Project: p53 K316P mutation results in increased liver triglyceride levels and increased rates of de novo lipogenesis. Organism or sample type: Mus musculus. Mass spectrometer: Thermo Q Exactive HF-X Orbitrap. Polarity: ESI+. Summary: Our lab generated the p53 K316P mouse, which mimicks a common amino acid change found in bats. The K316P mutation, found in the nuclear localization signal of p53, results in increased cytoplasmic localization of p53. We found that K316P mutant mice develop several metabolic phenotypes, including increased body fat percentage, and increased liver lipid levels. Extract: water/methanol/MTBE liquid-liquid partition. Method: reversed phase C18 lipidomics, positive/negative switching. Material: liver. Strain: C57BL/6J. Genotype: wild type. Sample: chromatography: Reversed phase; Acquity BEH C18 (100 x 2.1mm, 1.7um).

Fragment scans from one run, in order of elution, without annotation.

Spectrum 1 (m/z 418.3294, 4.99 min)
51.920/123
66.976/109
216.183/431
216.208/198
264.059/105
274.214/999
310.146/142
418.326/421

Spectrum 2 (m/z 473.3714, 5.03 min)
60.985/6
191.115/171
192.100/7
209.126/9
210.110/187
473.372/999

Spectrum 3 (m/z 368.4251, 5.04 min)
60.081/5
368.425/999

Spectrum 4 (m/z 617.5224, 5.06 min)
60.978/9
209.883/6
214.840/42
302.207/9
318.239/10
319.243/7
320.255/15
321.259/17
335.241/6
336.251/109
336.298/6
338.267/9
617.521/999

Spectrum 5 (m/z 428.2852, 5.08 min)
60.984/12
85.029/38
235.194/6
325.330/10
336.307/6
370.011/5
372.221/23
428.284/999

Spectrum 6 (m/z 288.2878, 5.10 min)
90.977/14
116.072/5
218.146/8
220.935/5
288.288/999

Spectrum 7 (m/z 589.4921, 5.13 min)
55.056/16
95.086/23
292.226/22
308.219/73
321.256/18
336.253/45
406.240/16
513.242/16
531.936/18
589.493/999

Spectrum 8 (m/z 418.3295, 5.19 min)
54.053/100
60.979/251
100.940/105
202.177/110
214.832/999
274.215/407
302.183/400

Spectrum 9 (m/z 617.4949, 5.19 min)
60.977/48
214.828/236
319.228/42
320.262/131
321.259/154
336.251/999

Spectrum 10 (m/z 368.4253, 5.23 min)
60.081/6
368.425/999

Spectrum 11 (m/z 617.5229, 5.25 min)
60.978/9
214.832/39
320.260/24
321.259/27
336.251/102
338.266/12
617.520/999

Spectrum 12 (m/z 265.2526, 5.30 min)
55.055/74
57.071/84
60.987/40
67.055/93
69.070/229
71.086/99
81.070/189
83.086/269
85.102/38
93.070/51
95.086/235
97.065/80
97.102/263
107.086/77
109.101/194
111.080/68
111.117/117
121.101/171
123.117/84
125.096/39
135.117/173
137.132/55
149.133/132
151.148/50
163.148/69
214.786/169
247.242/302
265.252/999

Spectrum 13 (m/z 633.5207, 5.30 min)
60.986/44
141.895/16
151.820/19
194.115/47
214.779/161
220.131/77
237.129/19
302.205/37
318.239/31
320.256/39
336.251/77
352.244/19
625.346/16
633.518/999

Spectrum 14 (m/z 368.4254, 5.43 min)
60.081/8
368.425/999

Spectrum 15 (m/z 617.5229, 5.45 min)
60.976/8
156.148/5
214.833/44
319.227/15
320.220/7
320.259/40
321.259/44
336.251/102
338.266/7
617.518/999

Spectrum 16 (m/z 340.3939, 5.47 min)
60.081/6
216.118/7
216.142/7
340.394/999

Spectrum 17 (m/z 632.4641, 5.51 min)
50.961/94
60.961/177
83.087/103
214.870/999
214.910/109
236.127/291
264.270/245
284.830/122
287.712/97
302.206/237
320.254/112
392.388/108
507.511/110
614.618/251

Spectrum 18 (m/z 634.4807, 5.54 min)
55.919/532
89.060/999
194.114/699
225.882/525
240.276/553
264.906/455
302.203/796
320.258/849
493.966/552
574.893/588

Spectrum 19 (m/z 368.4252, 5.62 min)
60.081/8
368.425/999

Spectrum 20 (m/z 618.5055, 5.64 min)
60.977/7
214.830/41
320.256/246
321.261/7
336.251/14
337.254/13
618.510/999

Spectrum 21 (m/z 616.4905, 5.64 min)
60.978/8
89.060/8
214.823/36
214.848/10
302.161/6
318.241/12
319.224/95
320.256/245
334.237/14
335.238/16
616.493/999

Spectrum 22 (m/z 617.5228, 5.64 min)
60.987/9
287.237/5
319.224/29
320.259/58
321.260/61
336.251/89
338.267/6
617.515/999

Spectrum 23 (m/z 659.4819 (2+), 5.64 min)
95.076/95
104.731/109
121.674/101
124.081/118
133.086/999
177.112/370
215.753/118

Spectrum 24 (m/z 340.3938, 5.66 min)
60.081/10
60.983/6
302.209/5
340.394/999

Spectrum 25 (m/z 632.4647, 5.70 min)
64.914/282
216.817/507
216.842/999
264.266/435
302.208/370
408.845/273
486.701/306
614.622/700

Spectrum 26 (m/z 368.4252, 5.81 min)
60.081/8
368.425/999

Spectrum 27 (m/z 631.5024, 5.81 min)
60.985/47
67.880/22
133.085/27
194.116/36
206.116/33
220.131/150
222.110/56
236.126/48
264.708/24
302.163/40
318.242/38
334.236/52
336.254/30
348.430/27
475.185/24
613.613/40
631.500/999

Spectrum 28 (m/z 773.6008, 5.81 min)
60.982/176
89.060/136
184.074/402
185.078/71
302.211/141
319.339/64
320.257/415
494.346/999
600.499/587
773.603/636

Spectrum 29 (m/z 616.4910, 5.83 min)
60.979/11
89.060/7
214.815/25
214.842/18
318.242/7
319.224/90
320.256/211
334.235/14
616.493/999

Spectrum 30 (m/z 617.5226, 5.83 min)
215.751/260
319.222/395
320.227/166
320.260/849
321.259/895
336.251/999
338.268/69

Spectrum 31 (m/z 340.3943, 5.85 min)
60.081/7
214.980/23
340.394/999

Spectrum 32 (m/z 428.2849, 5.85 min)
85.029/11
87.008/6
212.208/5
215.753/19
215.780/19
249.237/6
325.331/15
338.195/6
340.253/7
368.246/8
372.223/18
428.285/999

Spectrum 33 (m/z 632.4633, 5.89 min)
142.082/178
163.111/248
168.990/225
216.833/999
220.130/512
221.135/192
264.269/552
320.254/322
474.005/206
579.621/220

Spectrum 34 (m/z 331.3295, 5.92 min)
290.303/999
308.315/22
331.331/25

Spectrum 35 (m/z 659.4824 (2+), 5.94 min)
102.068/182
109.881/85
117.091/94
124.081/158
124.171/84
133.086/999
149.213/90
175.098/99
177.112/419
178.118/83
199.123/85
282.042/83
288.175/83
302.163/140
727.433/93

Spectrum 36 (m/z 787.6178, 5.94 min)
57.915/48
184.073/297
205.156/50
210.110/112
217.252/95
217.276/85
320.256/501
349.797/55
508.362/999
524.242/55
600.495/500
649.409/56
693.332/65
787.623/580

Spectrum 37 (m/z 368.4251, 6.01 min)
60.081/7
368.425/999

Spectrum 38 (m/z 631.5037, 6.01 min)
57.046/34
89.060/37
191.973/35
194.115/51
206.115/72
220.130/102
222.110/90
236.126/101
250.142/55
293.213/50
318.239/43
320.255/45
336.249/67
441.864/37
596.768/39
613.616/43
631.501/999

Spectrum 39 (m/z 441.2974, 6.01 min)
81.070/34
95.086/41
119.086/48
180.921/34
278.987/34
315.156/73
441.296/999

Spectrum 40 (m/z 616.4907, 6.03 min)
60.977/7
60.980/13
89.060/23
128.138/6
133.086/8
214.825/58
318.240/12
319.224/99
320.213/10
320.256/217
334.232/27
335.236/14
616.494/999

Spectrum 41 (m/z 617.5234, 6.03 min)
318.238/5
319.223/23
320.261/38
321.259/40
336.251/173
338.268/10
617.519/999

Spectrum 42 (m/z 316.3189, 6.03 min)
60.932/11
76.916/5
214.939/10
214.963/43
316.319/999

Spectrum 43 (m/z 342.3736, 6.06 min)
57.070/30
58.066/238
62.061/37
62.950/8
71.086/19
85.101/13
104.047/7
243.221/8
283.264/9
284.295/22
301.141/11
324.363/86
342.372/999

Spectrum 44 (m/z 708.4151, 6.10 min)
55.974/20
60.980/38
88.113/999
184.074/34
302.206/36

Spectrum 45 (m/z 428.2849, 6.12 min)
60.923/11
60.925/7
85.029/6
214.992/51
225.187/7
257.765/6
302.206/12
325.327/13
372.222/15
428.284/999

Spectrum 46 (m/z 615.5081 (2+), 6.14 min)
57.071/12
60.769/14
71.086/16
73.065/11
75.552/9
78.541/7
81.070/14
85.102/13
87.044/9
89.060/70
95.086/11
97.331/8
117.091/10
127.640/8
128.319/8
128.432/8
133.086/38
177.112/19
180.538/8
216.131/46
233.174/7
318.239/34
320.256/8
334.235/171
336.252/8
416.331/8
553.237/9
615.507/999

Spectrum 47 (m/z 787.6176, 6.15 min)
60.981/122
184.073/299
210.112/91
302.162/84
320.256/442
356.768/60
508.361/999
600.496/575
787.618/522

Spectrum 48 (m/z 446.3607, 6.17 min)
60.262/253
60.984/702
85.507/261
102.251/299
302.165/570
446.357/999

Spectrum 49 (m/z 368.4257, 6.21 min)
60.081/8
368.426/999

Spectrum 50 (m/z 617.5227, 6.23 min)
164.924/5
319.223/9
320.259/10
321.260/10
336.251/141
338.267/11
617.522/999

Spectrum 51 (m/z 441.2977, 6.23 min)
60.984/73
95.086/30
109.101/35
129.054/32
261.100/37
302.208/92
315.156/65
361.226/40
441.296/999
